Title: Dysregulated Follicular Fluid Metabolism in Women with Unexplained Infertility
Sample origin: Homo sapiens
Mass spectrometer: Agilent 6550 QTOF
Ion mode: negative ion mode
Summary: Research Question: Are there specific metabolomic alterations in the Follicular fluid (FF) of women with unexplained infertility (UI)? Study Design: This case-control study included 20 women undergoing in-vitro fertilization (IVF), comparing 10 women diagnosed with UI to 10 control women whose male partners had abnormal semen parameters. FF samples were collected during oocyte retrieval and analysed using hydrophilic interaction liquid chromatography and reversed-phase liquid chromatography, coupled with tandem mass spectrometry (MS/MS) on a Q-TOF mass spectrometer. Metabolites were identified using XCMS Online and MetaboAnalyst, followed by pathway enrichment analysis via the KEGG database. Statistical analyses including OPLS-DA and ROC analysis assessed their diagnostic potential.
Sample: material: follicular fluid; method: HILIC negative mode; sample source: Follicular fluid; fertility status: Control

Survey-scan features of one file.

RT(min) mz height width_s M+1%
4.99 781.0087 1.5e3 104 -
4.99 759.0195 1.5e3 37 -
4.99 747.0149 1.5e3 15 65
4.99 831.0218 1.5e3 84 76
4.99 827.0150 1.5e3 237 82
4.99 867.0210 1.5e3 143 71
4.99 847.0258 1.4e3 60 -
4.99 861.0274 1.4e3 45 -
4.99 775.0179 1.4e3 28 -
4.99 101.0571 1.4e3 6 -
4.99 961.0297 1.4e3 46 -
4.99 783.0181 1.3e3 71 -
4.99 897.0243 1.3e3 45 73
4.99 769.0143 1.3e3 84 -
4.99 859.0155 1.2e3 127 -
4.99 858.0257 1.2e3 37 -
4.99 281.0933 1.2e3 6 -
4.99 908.0294 1.1e3 60 -
4.99 812.0288 1.1e3 42 -
4.99 992.0310 1.1e3 64 -
4.99 770.0218 1.0e3 46 -
4.99 706.0178 1.0e3 16 -
4.99 870.0305 9.6e2 13 -
4.99 658.0131 9.3e2 38 -
4.99 646.0105 9.1e2 19 -
4.99 821.5403 9.0e2 24 -
4.99 592.9943 8.8e2 21 -
5.01 483.3563 1.7e3 24 -
5.01 893.0204 1.7e3 137 -
5.01 947.0263 1.6e3 77 -
5.01 809.0156 1.5e3 94 -
5.01 935.0236 1.4e3 210 71
5.01 771.0135 1.4e3 281 -
5.01 259.8098 1.4e3 37 -
5.01 795.0165 1.4e3 41 63
5.01 703.0128 1.4e3 133 -
5.01 731.0152 1.4e3 77 -
5.01 667.0110 1.3e3 58 -
5.01 793.0205 1.3e3 47 79
5.01 743.0071 1.2e3 21 -
5.01 959.0324 1.2e3 34 84
5.01 902.0270 1.2e3 22 -
5.01 944.0219 1.2e3 23 -
5.01 645.0051 1.2e3 123 -
5.01 924.0323 1.1e3 30 -
5.01 986.0338 1.1e3 27 -
5.01 808.0166 1.1e3 26 -
5.01 679.0056 1.1e3 27 -
5.01 892.0326 1.1e3 36 -
5.01 647.0066 1.0e3 45 -
5.01 904.0231 1.0e3 23 -
5.01 926.0340 1.0e3 30 -
5.01 696.0130 1.0e3 24 -
5.01 649.0116 1.0e3 30 -
5.01 635.0084 9.9e2 81 -
5.01 994.0352 9.8e2 68 -
5.01 774.0148 9.8e2 18 -
5.01 984.0349 9.7e2 66 -
5.01 619.0114 9.6e2 26 -
5.01 966.0332 9.6e2 94 -
5.01 587.0101 8.6e2 13 -
5.05 249.0317 2.1e3 29 -
5.05 817.0157 1.6e3 119 62
5.05 973.0303 1.6e3 104 66
5.05 979.0344 1.6e3 34 -
5.05 799.0149 1.6e3 99 68
5.05 845.0165 1.6e3 197 -
5.05 879.0244 1.5e3 43 -
5.05 805.0155 1.5e3 228 68
5.05 849.0212 1.5e3 77 68
5.05 743.0157 1.4e3 73 -
5.05 969.0297 1.4e3 71 67
5.05 735.0139 1.3e3 111 -
5.05 745.0153 1.3e3 68 -
5.05 792.0243 1.3e3 27 -
5.05 811.0145 1.3e3 129 70
5.05 789.0216 1.2e3 52 -
5.05 659.0114 1.2e3 119 -
5.05 836.0330 1.2e3 40 -
5.05 874.0325 1.2e3 36 -
5.05 804.0239 1.1e3 47 -
5.05 705.0071 1.1e3 84 -
5.05 641.0058 1.1e3 149 -
5.05 854.0258 1.1e3 47 -
5.05 784.0258 1.1e3 47 -
5.05 852.0241 1.1e3 58 -
5.05 591.0035 1.0e3 92 -
5.05 790.0198 1.0e3 48 -
5.05 894.0365 1.0e3 33 -
5.05 840.0186 9.9e2 39 -
5.05 621.0039 9.8e2 56 -
5.05 758.0220 9.8e2 36 -
5.05 952.0325 9.7e2 81 -
5.05 886.0302 9.6e2 58 -
5.05 643.0030 9.5e2 51 -
5.05 954.0286 9.1e2 58 -
5.05 676.0145 8.9e2 45 -
5.05 544.9978 8.4e2 17 -
5.05 831.5771 8.2e2 22 -
5.05 640.0126 7.3e2 12 -
5.11 981.0290 1.6e3 191 67
5.11 919.0224 1.4e3 185 80
5.11 767.0105 1.4e3 133 -
5.11 823.0221 1.3e3 49 80
5.11 787.0163 1.3e3 54 -
5.11 814.0185 1.2e3 36 -
5.11 842.0251 1.1e3 84 -
5.11 828.5466 1.1e3 25 -
5.11 896.0335 1.1e3 51 -
5.11 738.0209 1.0e3 11 -
5.11 651.0086 1.0e3 41 -
5.11 762.0212 1.0e3 48 -
5.11 766.0181 1.0e3 68 -
5.11 625.0088 1.0e3 38 -
5.11 772.0274 9.7e2 68 -
5.11 964.0402 9.7e2 18 -
5.11 958.0315 9.7e2 47 -
5.11 577.0037 9.1e2 34 -
5.11 574.9958 8.0e2 9 -
5.15 797.0295 1.6e3 30 -
5.15 785.0167 1.5e3 42 -
5.15 715.0151 1.4e3 81 -
5.15 781.0224 1.4e3 43 -
5.15 508.0409 1.4e3 23 -
5.15 747.0256 1.3e3 25 -
5.15 697.0124 1.3e3 89 66
5.15 799.0238 1.3e3 34 -
5.15 723.0178 1.3e3 43 -
5.15 791.0173 1.2e3 87 -
5.15 794.0310 1.2e3 18 -
5.15 780.0269 1.2e3 49 -
5.15 808.0284 1.2e3 27 -
5.15 828.0266 1.2e3 45 -
5.15 695.0121 1.2e3 107 -
5.15 846.0303 1.1e3 54 -
5.15 816.0226 1.1e3 51 -
5.15 752.0214 1.1e3 52 -
5.15 890.0226 1.1e3 68 -
5.15 684.0149 1.0e3 38 -
5.15 860.0229 1.0e3 49 -
5.15 714.0173 9.2e2 60 -
5.15 662.0109 8.8e2 20 -
5.15 666.0127 8.2e2 22 -
5.18 803.0248 1.4e3 27 -
5.18 881.0277 1.4e3 37 -
5.18 507.3557 1.3e3 8 -
5.18 755.0185 1.3e3 41 73
5.18 737.0128 1.3e3 64 -
5.18 820.0282 1.2e3 46 -
5.18 821.0252 1.2e3 64 -
5.18 719.0117 1.2e3 143 -
5.18 727.0182 1.2e3 53 -
5.18 798.0233 1.1e3 51 -
5.18 655.0128 1.0e3 76 -
5.18 693.0081 1.0e3 55 -
5.18 595.0116 1.0e3 23 -
5.18 720.0193 9.9e2 39 -
5.18 824.0411 9.8e2 17 -
5.18 912.0306 9.6e2 21 -
5.18 637.0124 9.5e2 27 -
5.18 742.0146 9.5e2 21 -
5.19 132.8636 1.8e3 43 -
5.19 863.0215 1.4e3 61 -
5.19 829.0261 1.4e3 33 -
5.19 749.0149 1.4e3 81 77
5.19 683.0093 1.3e3 158 -
5.19 843.0261 1.3e3 27 -
5.19 763.0185 1.3e3 77 -
5.19 685.0178 1.3e3 19 -
5.19 709.0117 1.2e3 65 -
5.19 679.0141 1.2e3 60 -
5.19 665.0127 1.2e3 92 -
5.19 713.0120 1.1e3 84 -
5.19 671.0048 1.1e3 109 -
5.19 822.0229 1.1e3 74 -
5.19 928.0298 1.0e3 33 -
5.19 736.0213 9.9e2 45 -
5.19 579.0036 9.4e2 45 -
5.19 650.0122 9.0e2 25 -
5.19 161.8377 8.7e2 21 -
5.19 648.0169 8.3e2 41 -
5.24 145.0820 2.0e3 8 -
5.24 591.3769 1.6e3 14 -
5.24 803.0138 1.4e3 183 -
5.24 203.7938 1.3e3 29 -
5.24 869.0295 1.2e3 29 -
5.24 810.0268 1.2e3 66 -
5.24 774.0271 1.2e3 25 -
5.24 909.0352 1.2e3 23 -
5.24 934.0286 1.1e3 41 -
5.24 633.0041 1.1e3 46 -
5.24 884.0289 1.0e3 59 -
5.24 310.9988 1.0e3 19 -
5.24 712.0221 1.0e3 45 -
5.24 572.9984 1.0e3 29 -
5.24 726.0140 1.0e3 29 -
5.24 968.0429 9.7e2 26 -
5.24 904.0339 9.4e2 23 -
5.24 732.0193 8.9e2 45 -
5.24 593.0055 8.9e2 47 -
5.29 134.8614 1.9e3 48 -
5.29 742.5307 1.4e3 27 -
5.29 330.9727 1.4e3 24 -
5.29 923.0358 1.3e3 19 -
5.29 153.8639 1.2e3 27 -
5.29 673.0119 1.2e3 60 -
5.29 931.0350 1.2e3 25 -
5.29 613.0089 1.1e3 25 -
5.29 605.0042 1.1e3 38 -
5.29 721.0166 1.0e3 32 -
5.29 561.0045 1.0e3 19 -
5.29 861.0371 1.0e3 26 -
5.29 542.2926 9.6e2 19 -
5.29 788.0259 9.6e2 33 -
5.29 782.0201 9.4e2 46 -
5.29 850.0367 9.2e2 22 -
5.29 800.0304 8.5e2 35 -
5.29 549.0050 7.8e2 29 -
5.29 754.0248 7.8e2 33 -
5.34 663.0122 1.3e3 51 -
5.34 862.0295 1.2e3 60 -
5.34 661.0175 1.1e3 25 -
5.34 238.9758 1.1e3 19 -
5.34 775.0290 1.1e3 19 -
5.34 965.0215 1.1e3 26 -
5.34 653.0091 1.1e3 73 -
5.34 764.0232 1.0e3 34 -
5.34 834.0269 1.0e3 56 -
5.34 794.0222 1.0e3 77 -
5.34 730.0202 9.9e2 39 -
5.34 686.0150 9.2e2 19 -
5.34 575.0079 9.1e2 16 -
5.34 581.0033 8.7e2 18 -
5.34 597.0099 8.6e2 29 -
5.38 158.8418 1.8e3 33 -
5.38 767.0247 1.3e3 19 -
5.38 707.0188 1.2e3 19 -
5.38 274.0406 1.2e3 15 -
5.38 791.0327 1.2e3 22 -
5.38 699.4844 1.2e3 16 -
5.38 915.0340 1.1e3 25 88
5.38 623.0042 1.1e3 41 -
5.38 768.0323 1.0e3 19 -
5.38 674.0100 9.7e2 28 -
5.38 880.0295 9.4e2 47 -
5.38 585.0104 9.3e2 16 -
5.38 830.0328 9.3e2 22 -
5.38 710.0147 8.9e2 25 -
5.38 651.0121 8.8e2 23 -
5.38 696.0202 8.5e2 15 -
5.38 528.9939 7.5e2 11 -
5.42 169.0090 1.9e3 43 -
5.42 397.1626 1.7e3 29 -
5.42 370.0821 1.6e3 40 -
5.42 228.0537 1.4e3 21 -
5.42 309.1113 1.3e3 33 -
5.42 669.0126 1.2e3 29 -
5.42 439.0997 1.2e3 23 -
5.42 888.0311 1.2e3 42 -
5.42 859.0303 1.1e3 22 -
5.42 647.0189 1.1e3 18 -
5.42 673.4674 1.0e3 15 -
5.42 848.0246 9.9e2 37 -
5.42 806.0299 9.7e2 29 -
5.42 122.8898 9.5e2 30 -
5.42 742.0224 9.4e2 29 -
5.42 603.0128 9.2e2 15 -
5.42 682.0183 8.9e2 29 -
5.42 583.0038 8.6e2 37 -
5.42 716.0225 8.3e2 24 -
5.42 980.0286 8.2e2 16 -
5.50 123.8977 1.3e3 35 -
5.60 228.8970 6.8e2 26 -
5.60 815.0024 5.5e2 18 -
5.66 512.8674 1.7e3 16 -
5.66 580.8539 1.6e3 15 -
5.66 171.0142 1.5e3 17 -
5.66 581.5136 1.4e3 16 -
5.66 782.8164 1.3e3 16 -
5.66 296.8832 1.2e3 26 -
5.66 716.8276 1.1e3 13 -
5.66 850.8030 8.5e2 15 -
5.66 434.8522 5.1e2 15 -
5.66 498.9594 5.1e2 21 -
5.66 906.0082 4.6e2 15 -
5.73 202.0487 1.9e3 16 -
5.73 928.8183 1.8e3 13 -
5.73 996.8055 1.5e3 13 -
5.73 648.8401 1.0e3 14 -
5.73 372.0336 9.9e2 20 -
5.73 609.5443 9.9e2 14 -
5.73 172.9362 9.5e2 15 -
5.73 364.8701 8.9e2 27 -
5.73 500.8425 8.4e2 18 -
5.73 918.7858 7.2e2 13 -
5.73 583.2446 7.1e2 10 -
5.73 432.8558 6.8e2 19 -
5.73 986.7733 5.7e2 10 -
5.73 570.8249 4.5e2 14 -
5.73 704.8011 4.3e2 14 -
5.76 647.0051 5.4e2 19 -
5.76 870.0117 5.3e2 24 -
5.76 820.0107 4.4e2 19 -
5.82 254.9191 4.7e2 11 -
5.84 362.9856 1.2e3 30 -
5.84 294.9972 1.1e3 42 -
5.84 584.2664 7.6e2 6 -
5.84 366.8634 5.1e2 21 -
5.85 368.0247 1.3e3 11 -
5.85 503.9950 6.3e2 8 -
5.85 673.9806 4.9e2 9 -
5.85 176.9735 4.1e2 21 -
5.87 436.0122 1.4e3 8 -
5.87 300.0382 7.9e2 8 -
5.87 571.9852 7.6e2 9 -
5.87 267.1167 5.2e2 6 -
5.87 997.0274 5.0e2 8 -
5.87 897.0058 4.9e2 24 -
5.87 744.0088 4.1e2 14 -
5.95 125.8950 1.1e3 89 -
5.95 334.0422 9.9e2 11 -
5.95 837.0068 6.2e2 20 -
5.95 972.0409 5.2e2 9 -
5.98 619.2767 1.7e3 8 36
5.98 457.2251 1.1e3 6 -
5.98 876.0165 7.6e2 23 -
5.98 739.0168 7.3e2 32 -
5.98 358.9515 7.1e2 8 -
5.98 936.0093 5.3e2 18 -
5.98 938.0180 5.2e2 10 -
5.98 787.0264 4.4e2 10 -
6.00 419.1439 1.2e3 15 -
6.00 290.9652 1.2e3 8 -
6.00 435.2402 8.3e2 6 -
6.00 309.1108 7.0e2 18 -
6.00 809.0048 6.3e2 25 -
6.00 807.0214 5.8e2 21 -
6.00 137.0305 5.7e2 33 -
6.00 747.0212 5.7e2 32 -
6.00 914.0171 5.6e2 11 -
6.00 651.0106 5.6e2 19 -
6.00 803.0081 5.5e2 45 -
6.00 778.0167 4.0e2 21 -
6.02 202.0483 1.9e3 15 -
6.02 187.0922 1.6e3 21 -
6.02 195.0463 1.6e3 9 -
6.02 193.0486 1.5e3 27 -
6.02 227.0503 8.0e2 23 -
6.02 119.0135 7.9e2 16 -
6.02 963.0351 6.3e2 11 97
6.02 599.5164 5.9e2 11 -
6.02 703.0072 5.8e2 27 -
6.02 825.0045 5.8e2 32 -
6.02 801.0283 5.1e2 17 -
6.02 950.0327 5.0e2 27 -
6.02 652.9974 4.9e2 26 -
6.05 225.0577 1.6e3 22 -
6.05 261.0354 1.5e3 7 -
6.05 145.0454 1.3e3 10 -
6.05 174.0544 8.9e2 9 -
6.05 989.0236 8.0e2 29 61
6.05 781.0166 7.4e2 16 -
6.05 362.1303 7.2e2 7 -
6.05 941.0175 7.2e2 24 75
6.05 939.0086 6.8e2 52 -
6.05 933.0164 6.5e2 26 -
6.05 977.0360 6.3e2 27 -
6.05 791.0315 6.1e2 16 -
6.05 687.0140 6.0e2 18 -
6.05 761.0258 5.8e2 33 -
6.05 905.0200 5.8e2 43 -
6.05 862.0219 5.8e2 24 -
6.05 962.0369 5.6e2 25 -
6.05 711.0089 5.5e2 49 -
6.05 273.0157 5.4e2 46 -
6.05 864.0272 5.0e2 32 -
6.05 901.0162 4.9e2 9 -
6.10 261.0800 8.5e2 12 -
6.10 847.0149 8.3e2 45 71
6.10 984.0318 7.8e2 26 -
6.10 799.0168 7.7e2 25 -
6.10 262.9875 7.2e2 79 -
6.10 959.0271 7.1e2 39 -
6.10 802.5343 6.9e2 19 -
6.10 999.0413 6.9e2 26 -
6.10 516.3117 6.8e2 18 -
6.10 845.0256 6.8e2 21 -
6.10 993.0348 6.8e2 32 -
6.10 987.0284 6.7e2 23 -
6.10 742.0146 6.6e2 38 -
6.10 981.0164 6.6e2 23 -
6.10 823.0010 6.6e2 38 -
6.10 875.0145 6.5e2 57 -
6.10 978.0321 6.5e2 19 -
6.10 936.0413 6.4e2 21 -
6.10 769.0128 6.4e2 15 -
6.10 912.0142 6.4e2 29 -
6.10 810.0241 6.4e2 13 -
6.10 839.0113 6.2e2 65 -
6.10 759.0176 6.2e2 16 -
